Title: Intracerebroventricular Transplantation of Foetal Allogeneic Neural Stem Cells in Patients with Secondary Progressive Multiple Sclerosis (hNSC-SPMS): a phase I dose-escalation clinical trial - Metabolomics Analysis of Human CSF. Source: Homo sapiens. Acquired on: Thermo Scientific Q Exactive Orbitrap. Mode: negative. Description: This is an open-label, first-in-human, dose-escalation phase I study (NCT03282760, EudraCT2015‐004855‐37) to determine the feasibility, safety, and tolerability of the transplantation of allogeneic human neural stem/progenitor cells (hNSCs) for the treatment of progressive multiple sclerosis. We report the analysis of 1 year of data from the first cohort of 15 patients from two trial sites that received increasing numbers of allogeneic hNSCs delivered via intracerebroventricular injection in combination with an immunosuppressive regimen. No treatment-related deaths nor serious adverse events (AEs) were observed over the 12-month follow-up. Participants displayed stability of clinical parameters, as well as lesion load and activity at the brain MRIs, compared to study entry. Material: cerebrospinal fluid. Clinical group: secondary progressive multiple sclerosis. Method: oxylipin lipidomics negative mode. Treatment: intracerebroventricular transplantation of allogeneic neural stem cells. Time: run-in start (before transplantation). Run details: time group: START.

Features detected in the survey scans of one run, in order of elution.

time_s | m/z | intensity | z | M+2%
285 | 509.1005 | 3.2e4 | - | -
285 | 333.1382 | 3.0e4 | - | -
285 | 192.9282 | 2.1e4 | - | -
286 | 523.0623 | 2.6e5 | 1 | 27
286 | 116.9196 | 3.2e4 | - | -
286 | 559.0389 | 2.2e4 | 1 | 46
286 | 451.0229 | 2.1e4 | - | -
286 | 271.2281 | 1.2e5 | 1 | -
287 | 659.1183 | 1.0e5 | 1 | 41
287 | 649.0893 | 4.5e4 | 1 | 76
287 | 434.9913 | 3.0e4 | - | -
287 | 526.0417 | 2.9e4 | - | -
287 | 569.4444 | 2.9e4 | - | -
287 | 493.1242 | 1.3e5 | 1 | 22
287 | 443.0628 | 4.6e4 | - | -
287 | 671.4165 | 4.1e4 | - | -
287 | 242.9433 | 2.7e4 | - | -
287 | 627.4957 | 2.7e4 | - | -
287 | 359.0476 | 2.6e4 | - | -
287 | 583.0289 | 2.5e4 | - | -
288 | 331.0528 | 2.4e5 | - | -
288 | 313.0425 | 1.6e5 | - | -
288 | 339.2905 | 7.1e4 | 1 | -
288 | 685.1155 | 7.1e4 | - | -
288 | 407.0863 | 1.7e5 | - | -
288 | 356.1866 | 6.0e4 | - | -
288 | 613.0760 | 1.4e5 | 1 | -
288 | 527.0206 | 1.4e5 | - | -
288 | 505.0518 | 1.2e5 | - | -
289 | 211.0633 | 2.7e5 | - | -
289 | 226.0068 | 2.6e5 | - | -
289 | 565.1636 | 1.1e5 | - | -
289 | 133.9848 | 1.1e5 | - | -
289 | 706.0550 | 1.0e5 | - | -
289 | 431.0328 | 2.3e5 | - | -
289 | 433.0116 | 2.1e5 | - | -
289 | 243.0355 | 2.0e5 | - | -
289 | 284.0852 | 2.0e5 | - | -
289 | 227.0038 | 2.0e5 | - | -
289 | 103.0387 | 1.9e5 | - | -
289 | 242.0385 | 1.9e5 | - | -
289 | 207.0869 | 1.3e5 | - | -
289 | 156.9799 | 1.0e5 | - | -
289 | 358.9932 | 1.0e5 | - | -
289 | 511.2339 | 1.0e5 | - | -
289 | 213.1491 | 9.3e4 | - | -
290 | 169.0336 | 2.1e5 | - | -
290 | 118.9612 | 2.0e5 | - | -
290 | 137.0264 | 2.0e5 | - | -
290 | 147.0292 | 1.4e5 | - | -
290 | 140.0706 | 1.2e5 | - | -
290 | 139.0058 | 1.2e5 | - | -
290 | 449.0441 | 1.1e5 | - | -
290 | 299.0511 | 1.0e5 | - | -
290 | 729.1788 | 8.8e4 | - | -
290 | 210.0660 | 3.1e5 | - | -
290 | 422.1904 | 2.4e5 | - | -
290 | 223.6763 | 2.2e5 | - | -
290 | 282.9948 | 2.2e5 | - | -
290 | 377.0389 | 2.1e5 | - | -
290 | 307.0348 | 1.4e5 | - | -
290 | 158.9776 | 1.2e5 | - | -
290 | 503.0672 | 1.2e5 | - | -
290 | 164.8202 | 3.1e5 | - | -
290 | 271.0127 | 2.7e5 | - | -
290 | 551.1476 | 2.6e5 | 1 | -
290 | 301.0233 | 1.5e5 | - | -
291 | 117.0544 | 1.8e5 | - | -
292 | 135.0471 | 1.7e5 | - | -
292 | 593.1224 | 9.3e4 | - | -
292 | 659.0270 | 9.1e4 | 1 | -
292 | 148.8204 | 7.5e4 | - | -
292 | 154.0863 | 6.7e4 | - | -
292 | 506.0519 | 5.3e4 | - | -
292 | 443.3489 | 4.9e4 | - | -
292 | 284.0852 | 4.8e4 | - | -
292 | 730.1793 | 4.7e4 | - | -
292 | 240.6692 | 4.5e4 | - | -
292 | 301.0406 | 4.3e4 | - | -
292 | 145.0495 | 4.1e4 | - | -
292 | 465.1122 | 4.1e4 | - | -
292 | 165.8160 | 2.8e4 | - | -
292 | 315.0580 | 2.4e5 | - | -
292 | 423.0741 | 1.4e5 | - | -
292 | 223.3804 | 1.0e5 | - | -
292 | 425.0713 | 7.8e4 | - | -
292 | 269.0340 | 6.3e4 | - | -
292 | 210.0701 | 6.2e4 | - | -
292 | 423.1926 | 2.8e4 | - | -
292 | 125.0344 | 4.6e4 | - | -
292 | 316.0575 | 4.3e4 | - | -
292 | 743.1397 | 4.2e4 | - | -
292 | 379.1562 | 3.0e4 | - | -
293 | 299.2589 | 5.9e4 | - | -
293 | 595.1213 | 3.1e4 | - | -
293 | 527.0200 | 3.0e4 | - | -
293 | 144.0655 | 2.7e4 | - | -
293 | 606.0391 | 2.6e4 | - | -
293 | 463.2341 | 6.4e4 | - | -
293 | 249.1493 | 5.0e4 | - | -
293 | 143.0703 | 4.8e4 | - | -
293 | 289.1658 | 4.3e4 | - | -
293 | 133.0396 | 3.5e4 | - | -
293 | 238.9546 | 3.3e4 | - | -
293 | 586.9876 | 3.1e4 | - | -
293 | 152.0706 | 2.7e4 | - | -
293 | 128.0705 | 2.5e4 | - | -
293 | 127.0385 | 2.2e4 | - | -
293 | 118.9256 | 2.1e4 | - | -
293 | 243.1966 | 2.1e4 | - | -
293 | 300.0255 | 1.5e5 | - | -
293 | 130.0399 | 1.0e5 | - | -
293 | 206.9961 | 4.3e4 | - | -
293 | 241.1808 | 4.1e4 | - | -
293 | 509.0284 | 4.0e4 | - | -
293 | 429.2972 | 3.9e4 | - | -
293 | 327.1803 | 3.0e4 | - | -
293 | 124.0504 | 2.5e4 | - | -
294 | 208.9757 | 2.9e4 | - | -
294 | 215.1284 | 2.7e4 | - | -
294 | 225.1240 | 2.3e4 | - | -
294 | 241.1193 | 2.2e4 | - | -
294 | 483.0409 | 7.3e4 | 1 | 61
294 | 106.0397 | 6.0e4 | - | -
294 | 126.0548 | 5.9e4 | - | -
294 | 121.0395 | 4.1e4 | - | -
294 | 156.8939 | 3.5e4 | - | -
294 | 153.0660 | 3.4e4 | - | -
294 | 197.0927 | 3.1e4 | - | -
294 | 658.1584 | 2.9e4 | - | -
294 | 135.0552 | 2.9e4 | - | -
294 | 112.0391 | 2.8e4 | - | -
294 | 164.9264 | 2.7e4 | - | -
294 | 451.0585 | 2.6e4 | - | -
294 | 132.0555 | 2.5e4 | - | -
294 | 292.9868 | 2.3e4 | - | -
294 | 134.0460 | 2.3e4 | - | -
294 | 202.1079 | 2.2e4 | - | -
294 | 337.2058 | 1.5e5 | 1 | -
294 | 103.0387 | 1.3e5 | - | -
294 | 162.8925 | 5.6e4 | - | -
294 | 173.1174 | 3.5e4 | - | -
294 | 108.0441 | 3.5e4 | - | -
294 | 164.8946 | 3.0e4 | - | -
294 | 257.2124 | 2.6e4 | - | -
294 | 241.2169 | 2.2e4 | - | -
294 | 201.1490 | 2.2e4 | - | -
294 | 243.1601 | 2.1e4 | - | -
294 | 215.1647 | 2.1e4 | - | -
295 | 185.1176 | 4.4e4 | - | -
295 | 249.9782 | 2.3e4 | - | -
295 | 187.1333 | 2.2e4 | - | -
295 | 571.1117 | 2.0e4 | - | -
295 | 597.0810 | 1.5e5 | 1 | 34
295 | 204.9400 | 2.5e4 | - | -
295 | 127.0865 | 2.4e4 | - | -
295 | 114.9328 | 2.4e4 | - | -
295 | 369.3009 | 6.2e4 | 1 | -
295 | 275.1504 | 3.9e4 | - | -
295 | 566.3468 | 3.7e4 | - | -
295 | 160.9727 | 2.2e4 | - | -
296 | 467.1235 | 7.1e4 | 1 | -
296 | 520.3855 | 2.9e4 | - | -
296 | 397.1587 | 2.4e4 | - | -
296 | 407.1874 | 9.2e4 | - | -
296 | 341.1957 | 7.0e4 | - | -
296 | 146.9820 | 4.7e4 | - | -
296 | 445.3170 | 3.1e4 | - | -
296 | 313.1647 | 2.1e4 | - | -
297 | 499.0722 | 2.5e5 | 1 | 52
297 | 540.3309 | 2.4e5 | 1 | -
297 | 509.1006 | 2.3e5 | 1 | 29
297 | 301.0058 | 2.2e5 | - | -
297 | 419.0509 | 1.7e5 | 1 | -
297 | 441.0327 | 1.3e5 | 1 | 16
297 | 343.0527 | 1.3e5 | 1 | 18
297 | 553.1273 | 1.1e5 | 1 | 29
297 | 347.2441 | 9.0e4 | - | -
297 | 635.0365 | 6.4e4 | 1 | 61
297 | 509.0091 | 6.4e4 | - | -
297 | 271.0131 | 5.2e4 | - | -
297 | 302.0052 | 3.7e4 | - | -
297 | 159.8929 | 3.6e4 | - | -
297 | 377.0386 | 3.6e4 | - | -
297 | 491.0904 | 3.3e4 | - | -
297 | 608.3186 | 3.0e4 | - | -
297 | 713.0534 | 2.9e4 | - | -
297 | 289.9369 | 2.8e4 | - | -
297 | 667.0476 | 2.8e4 | 1 | -
297 | 503.0672 | 2.7e4 | - | -
297 | 526.0911 | 2.2e4 | - | -
297 | 347.0112 | 2.2e4 | - | -
297 | 199.0971 | 2.1e4 | - | -
297 | 577.0881 | 2.1e4 | - | -
297 | 645.0661 | 1.6e5 | 1 | 40
297 | 228.9659 | 8.3e4 | - | -
297 | 271.2281 | 4.4e4 | - | -
297 | 360.9735 | 3.6e4 | - | -
297 | 409.1358 | 3.3e4 | - | -
297 | 418.9593 | 3.1e4 | - | -
297 | 567.1432 | 2.7e4 | - | -
297 | 408.1909 | 2.5e4 | - | -
297 | 341.2698 | 2.4e4 | - | -
297 | 337.2154 | 2.3e4 | - | -
297 | 583.0289 | 7.0e4 | 1 | 37
298 | 647.1090 | 4.1e4 | 1 | -
298 | 486.0382 | 2.8e4 | - | -
298 | 226.9867 | 2.5e4 | - | -
298 | 261.1346 | 4.9e4 | - | -
298 | 497.0646 | 2.0e4 | - | -
299 | 567.4381 | 3.1e5 | 1 | 7
299 | 307.1951 | 4.9e4 | - | -
299 | 635.4258 | 4.6e4 | - | -
299 | 585.4489 | 3.0e4 | - | -
299 | 381.2319 | 5.8e4 | 1 | -
299 | 270.2155 | 2.0e4 | - | -
299 | 627.4959 | 3.5e4 | 1 | -
299 | 169.0973 | 3.0e4 | - | -
300 | 597.0811 | 1.3e5 | 1 | 37
300 | 643.0863 | 4.7e4 | 1 | 29
300 | 425.0713 | 6.6e4 | 1 | -
300 | 472.3281 | 3.7e4 | - | -
300 | 477.1290 | 3.4e4 | - | -
300 | 309.0836 | 2.1e4 | - | -
300 | 417.2108 | 2.1e4 | - | -
300 | 271.0132 | 6.2e4 | - | -
300 | 424.0743 | 3.7e4 | - | -
300 | 425.2583 | 3.4e4 | - | -
300 | 526.0909 | 3.0e4 | - | -
300 | 237.0436 | 2.4e4 | - | -
300 | 416.9808 | 2.4e4 | - | -
300 | 449.3127 | 2.2e4 | - | -
300 | 503.0671 | 2.0e4 | - | -
301 | 301.0058 | 3.1e5 | - | -
301 | 463.0957 | 2.4e5 | 1 | 23
301 | 419.0509 | 2.4e5 | 1 | 18
301 | 499.0722 | 2.1e5 | 1 | 53
301 | 343.0527 | 1.9e5 | 1 | 13
301 | 441.0327 | 1.7e5 | 1 | 17
301 | 228.9659 | 1.2e5 | - | -
301 | 553.1275 | 7.9e4 | 1 | 21
301 | 302.0050 | 6.3e4 | - | -
301 | 303.0025 | 4.5e4 | - | -
301 | 377.0383 | 4.0e4 | - | -
301 | 347.0115 | 3.6e4 | - | -
301 | 224.0322 | 1.0e5 | - | -
301 | 544.3858 | 1.0e5 | 1 | -
301 | 337.2152 | 3.2e4 | - | -
302 | 566.3467 | 1.7e5 | 1 | -
302 | 347.2441 | 9.6e4 | 1 | -
302 | 283.2644 | 9.1e4 | 1 | -
302 | 593.4539 | 6.7e4 | 1 | -
302 | 299.2018 | 4.7e4 | - | -
302 | 227.2014 | 4.0e4 | - | -
302 | 323.2206 | 3.7e4 | - | -
302 | 256.2362 | 3.0e4 | - | -
302 | 446.1609 | 2.6e4 | - | -
302 | 452.2784 | 2.5e4 | - | -
302 | 247.1188 | 2.2e4 | - | -
302 | 634.3346 | 2.1e4 | - | -
302 | 226.0064 | 1.7e5 | 1 | -
302 | 451.0589 | 3.0e4 | - | -
302 | 351.2518 | 2.2e4 | - | -
302 | 647.1100 | 2.6e5 | 1 | 63
302 | 307.0473 | 6.0e4 | - | -
302 | 613.0751 | 5.6e4 | 1 | 34
302 | 222.6794 | 4.4e4 | - | -
302 | 223.3750 | 4.1e4 | - | -
302 | 429.2858 | 3.0e4 | - | -
302 | 233.0281 | 2.9e4 | - | -
302 | 159.0086 | 2.9e4 | - | -
302 | 238.6730 | 2.8e4 | - | -
302 | 291.0162 | 2.6e4 | - | -
302 | 303.9888 | 2.5e4 | - | -
302 | 653.4067 | 2.1e4 | - | -
302 | 611.1336 | 2.1e4 | - | -
303 | 509.1005 | 9.3e4 | 1 | 22
303 | 559.0389 | 4.0e4 | 1 | 65
303 | 674.1291 | 3.0e4 | 1 | -
303 | 701.1659 | 2.6e4 | - | -
303 | 356.1871 | 2.2e4 | - | -
303 | 523.0623 | 2.4e5 | 1 | 28
303 | 569.0677 | 9.7e4 | 1 | 35
304 | 375.0249 | 6.2e4 | 1 | 22
304 | 342.2652 | 3.0e4 | - | -
304 | 105.0445 | 2.5e4 | - | -
305 | 483.0410 | 1.4e5 | 1 | 53
305 | 537.0959 | 6.5e4 | 1 | -
305 | 502.3754 | 3.6e4 | - | -
305 | 508.0313 | 2.9e4 | 1 | -
305 | 643.0864 | 2.5e4 | - | -
306 | 531.3177 | 8.9e4 | 1 | -
306 | 644.1423 | 3.7e4 | - | -
306 | 492.0911 | 3.6e4 | - | -
306 | 539.0129 | 3.3e4 | 1 | -
306 | 607.0000 | 2.6e4 | - | -
306 | 602.0893 | 1.6e5 | 1 | 32
306 | 699.0769 | 1.4e5 | 1 | 44
306 | 305.9636 | 9.4e4 | - | -
306 | 653.0868 | 8.0e4 | 1 | 41
306 | 240.0637 | 7.5e4 | - | -
306 | 561.0573 | 6.6e4 | - | -
306 | 564.3444 | 5.0e4 | - | -
306 | 627.1095 | 4.8e4 | 1 | -
306 | 641.0164 | 3.5e4 | - | -
306 | 624.1080 | 3.0e4 | - | -
306 | 533.0047 | 2.9e4 | - | -
306 | 233.9242 | 2.6e4 | - | -
306 | 639.1274 | 2.6e4 | - | -
306 | 234.9214 | 2.5e4 | - | -
306 | 583.0491 | 2.2e4 | - | -
306 | 183.1132 | 2.2e4 | - | -
307 | 453.0368 | 2.6e5 | 1 | -
307 | 347.0113 | 2.0e5 | 1 | 17
307 | 539.0937 | 1.9e5 | 1 | 35
307 | 671.1003 | 1.7e5 | 1 | 45
307 | 350.9699 | 1.4e5 | 1 | 12
307 | 465.0562 | 1.2e5 | 1 | 71
307 | 418.9592 | 1.1e5 | 1 | 20
307 | 731.0670 | 7.8e4 | 1 | 57
307 | 527.0207 | 3.7e4 | 1 | -
307 | 582.0493 | 2.7e4 | - | -
307 | 643.0587 | 2.6e4 | - | -
307 | 490.9986 | 2.2e4 | - | -
307 | 563.0367 | 2.1e4 | - | -
307 | 342.9606 | 2.0e4 | - | -
307 | 509.0112 | 2.7e5 | 1 | 32
307 | 232.9244 | 1.8e5 | - | -
307 | 635.0375 | 1.7e5 | 1 | 66
307 | 645.0664 | 1.3e5 | 1 | 35
307 | 274.9719 | 1.2e5 | - | -
307 | 667.0486 | 1.1e5 | 1 | 38
307 | 507.0022 | 1.0e5 | 1 | -
307 | 491.0906 | 9.4e4 | - | -
307 | 393.0170 | 7.3e4 | - | -
307 | 643.1414 | 6.8e4 | - | -
307 | 581.0478 | 4.2e4 | - | -
307 | 589.0704 | 4.2e4 | 1 | -
307 | 317.0187 | 4.0e4 | - | -
307 | 639.0341 | 3.0e4 | - | -
307 | 478.2940 | 2.9e4 | - | -
307 | 615.1102 | 2.9e4 | - | -
307 | 525.0424 | 2.7e4 | - | -
307 | 645.1390 | 2.7e4 | - | -
307 | 389.0584 | 2.6e4 | - | -
307 | 471.0249 | 2.6e4 | - | -
307 | 713.0533 | 2.4e4 | - | -
307 | 275.9712 | 2.1e4 | - | -
307 | 315.0581 | 1.7e5 | - | -
307 | 725.3232 | 7.3e4 | 1 | -
307 | 623.1263 | 7.0e4 | 1 | 26
307 | 306.9611 | 6.5e4 | - | -
307 | 316.0572 | 3.4e4 | - | -
307 | 701.4278 | 3.3e4 | - | -
307 | 638.1264 | 3.3e4 | - | -
307 | 611.1336 | 3.1e4 | 1 | -
307 | 605.0871 | 2.2e4 | - | -
308 | 655.4221 | 1.7e5 | 1 | 13
308 | 647.1097 | 1.1e5 | 1 | 79
308 | 701.1653 | 3.9e4 | - | -
308 | 698.2873 | 3.8e4 | - | -
308 | 448.0475 | 3.3e4 | - | -
308 | 689.0920 | 2.4e4 | - | -
308 | 238.6719 | 2.1e4 | - | -
308 | 795.2748 | 2.0e4 | - | -
308 | 317.0547 | 2.0e4 | - | -
308 | 659.0278 | 1.2e5 | 1 | 43
308 | 702.0753 | 2.5e4 | - | -
308 | 415.1469 | 3.6e4 | - | -
309 | 369.1411 | 9.2e4 | 1 | -
309 | 333.1383 | 1.0e5 | 1 | -
309 | 583.2567 | 5.5e4 | 1 | -
309 | 505.3022 | 2.4e4 | - | -
309 | 583.0285 | 2.2e4 | - | -
309 | 613.0755 | 4.4e4 | 1 | 40
310 | 553.0365 | 3.2e4 | 1 | -
310 | 351.2215 | 2.3e4 | - | -
311 | 359.0106 | 4.1e4 | - | -
311 | 239.4453 | 2.5e4 | - | -
311 | 363.2216 | 2.4e4 | - | -
311 | 357.0141 | 2.4e5 | - | -
311 | 116.9196 | 2.8e4 | - | -
312 | 597.0813 | 1.7e5 | 1 | 38
312 | 271.2281 | 7.5e4 | 1 | -
312 | 643.0866 | 5.6e4 | 1 | 38
312 | 431.1236 | 3.4e4 | 1 | -
312 | 633.0579 | 2.8e4 | - | -
312 | 477.3700 | 2.5e4 | - | -
312 | 523.0624 | 2.5e5 | 1 | 30
312 | 559.0389 | 4.6e4 | 1 | 57
312 | 433.0113 | 3.6e4 | 1 | -
312 | 569.0678 | 3.2e4 | 1 | -
312 | 353.2160 | 2.0e4 | - | -
312 | 355.2858 | 2.0e4 | - | -
313 | 531.3177 | 5.7e4 | 1 | -
313 | 733.1375 | 7.4e4 | 1 | 44
313 | 723.1082 | 2.2e4 | - | -
314 | 387.0611 | 2.6e5 | 1 | 17
315 | 573.0907 | 6.8e4 | 1 | -
315 | 576.0889 | 2.2e4 | - | -
